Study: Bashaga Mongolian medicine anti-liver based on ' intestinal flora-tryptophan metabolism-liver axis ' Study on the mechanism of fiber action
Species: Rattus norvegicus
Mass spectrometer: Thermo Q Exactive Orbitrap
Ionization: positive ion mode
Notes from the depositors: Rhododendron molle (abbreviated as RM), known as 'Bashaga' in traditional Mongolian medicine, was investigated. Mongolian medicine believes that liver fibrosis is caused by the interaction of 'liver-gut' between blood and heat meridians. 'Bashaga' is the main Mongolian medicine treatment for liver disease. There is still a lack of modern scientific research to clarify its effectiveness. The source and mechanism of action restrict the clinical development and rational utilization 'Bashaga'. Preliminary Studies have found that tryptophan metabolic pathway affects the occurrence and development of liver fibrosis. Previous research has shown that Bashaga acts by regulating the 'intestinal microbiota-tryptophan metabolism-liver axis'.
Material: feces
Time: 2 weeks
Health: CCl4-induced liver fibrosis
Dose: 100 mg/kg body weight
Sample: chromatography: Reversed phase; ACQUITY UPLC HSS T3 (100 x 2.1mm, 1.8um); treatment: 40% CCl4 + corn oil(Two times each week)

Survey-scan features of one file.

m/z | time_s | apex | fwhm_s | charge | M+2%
199.975 | 4 | 7.4e5 | 47 | - | -
241.884 | 4 | 7.3e5 | 13 | - | -
248.901 | 4 | 4.5e5 | 13 | - | -
270.315 | 6 | 1.9e5 | 11 | - | -
143.959 | 19 | 1.4e6 | 11 | - | -
146.981 | 22 | 1.9e5 | 22 | - | -
427.357 | 26 | 5.4e5 | 9 | 1 | -
411.362 | 26 | 3.3e5 | 9 | - | -
409.346 | 26 | 2.8e5 | 9 | - | -
265.252 | 26 | 2.5e5 | 9 | - | -
425.341 | 26 | 1.9e5 | 11 | - | -
443.352 | 26 | 1.8e5 | 15 | 1 | -
441.373 | 26 | 1.8e5 | 22 | - | -
439.357 | 26 | 1.6e5 | 9 | - | -
162.969 | 48 | 2.3e5 | 13 | - | -
264.873 | 54 | 1.9e6 | 19 | 1 | -
176.959 | 54 | 1.6e6 | 19 | - | -
140.951 | 54 | 1.4e6 | 32 | - | -
142.967 | 54 | 1.3e6 | 69 | - | -
287.889 | 54 | 1.3e6 | 17 | 1 | -
131.930 | 54 | 1.0e6 | 19 | - | -
146.961 | 54 | 7.7e5 | 22 | - | -
178.991 | 54 | 5.2e5 | 22 | - | -
100.932 | 54 | 4.5e5 | 22 | - | -
138.995 | 54 | 4.2e5 | 17 | - | -
125.961 | 54 | 3.1e5 | 19 | - | -
121.966 | 54 | 2.9e5 | 15 | - | -
142.956 | 54 | 2.5e5 | 26 | - | -
363.790 | 54 | 2.3e5 | 17 | - | -
161.973 | 54 | 2.0e5 | 28 | - | -
146.981 | 54 | 1.8e5 | 37 | - | -
285.893 | 54 | 1.8e5 | 17 | - | -
318.792 | 54 | 1.7e5 | 15 | - | -
113.968 | 54 | 1.6e5 | 19 | - | -
141.953 | 63 | 4.5e5 | 41 | - | -
141.954 | 63 | 2.0e5 | 24 | - | -
128.014 | 69 | 1.0e6 | 8 | - | -
145.009 | 69 | 8.6e5 | 15 | - | -
112.112 | 69 | 7.4e5 | 19 | - | -
222.939 | 69 | 3.7e5 | 10 | - | -
233.941 | 69 | 3.1e5 | 15 | - | -
132.020 | 69 | 2.8e5 | 10 | - | -
271.954 | 69 | 2.6e5 | 10 | - | -
237.908 | 69 | 2.5e5 | 17 | - | -
102.971 | 71 | 2.2e6 | 8 | - | -
268.948 | 71 | 2.1e6 | 6 | - | -
156.014 | 71 | 2.1e6 | 10 | - | -
287.959 | 71 | 2.0e6 | 8 | - | -
239.967 | 71 | 1.9e6 | 8 | - | -
288.955 | 71 | 1.9e6 | 8 | - | -
402.936 | 71 | 1.9e6 | 6 | 1 | -
401.940 | 71 | 1.8e6 | 8 | - | -
257.977 | 71 | 1.8e6 | 10 | - | -
141.051 | 71 | 1.7e6 | 10 | 1 | 17
222.979 | 71 | 1.6e6 | 10 | - | -
304.969 | 71 | 1.5e6 | 6 | - | -
142.035 | 71 | 1.4e6 | 13 | - | -
248.900 | 71 | 1.4e6 | 13 | - | -
263.010 | 71 | 1.3e6 | 10 | 1 | 28
235.974 | 71 | 1.3e6 | 13 | 1 | 28
123.014 | 71 | 1.3e6 | 13 | - | -
258.990 | 71 | 1.2e6 | 13 | 1 | 39
261.005 | 71 | 1.2e6 | 8 | - | -
240.953 | 71 | 1.1e6 | 8 | - | -
330.930 | 71 | 1.1e6 | 6 | - | -
372.944 | 71 | 1.1e6 | 6 | - | -
221.931 | 71 | 1.1e6 | 13 | - | -
272.903 | 71 | 1.1e6 | 10 | 1 | -
318.908 | 71 | 1.1e6 | 13 | 1 | 33
129.016 | 71 | 1.1e6 | 10 | - | -
147.025 | 71 | 1.1e6 | 10 | - | -
245.994 | 71 | 1.0e6 | 8 | - | -
302.936 | 71 | 1.0e6 | 6 | - | -
124.041 | 71 | 9.6e5 | 10 | - | -
416.916 | 71 | 9.1e5 | 6 | - | -
214.912 | 71 | 8.4e5 | 10 | - | -
300.898 | 71 | 8.4e5 | 10 | 1 | 18
269.948 | 71 | 8.4e5 | 8 | - | -
184.960 | 71 | 8.4e5 | 8 | - | -
258.963 | 71 | 8.3e5 | 10 | - | -
230.890 | 71 | 8.1e5 | 15 | - | -
183.963 | 71 | 7.8e5 | 10 | - | -
289.957 | 71 | 7.4e5 | 6 | - | -
468.914 | 71 | 7.4e5 | 6 | - | -
270.945 | 71 | 7.2e5 | 8 | - | -
284.925 | 71 | 6.8e5 | 6 | - | -
129.015 | 71 | 6.6e5 | 10 | - | -
230.928 | 71 | 6.5e5 | 13 | - | -
470.912 | 71 | 6.5e5 | 6 | - | -
214.005 | 71 | 6.4e5 | 8 | - | -
204.928 | 71 | 6.4e5 | 13 | - | -
306.966 | 71 | 6.4e5 | 6 | - | -
162.994 | 71 | 6.3e5 | 10 | - | -
260.010 | 71 | 6.1e5 | 6 | - | -
348.941 | 71 | 5.9e5 | 6 | - | -
246.978 | 71 | 5.9e5 | 6 | - | -
386.884 | 71 | 5.9e5 | 6 | 1 | -
174.025 | 71 | 5.7e5 | 10 | - | -
242.950 | 71 | 5.5e5 | 6 | - | -
305.970 | 71 | 5.5e5 | 6 | - | -
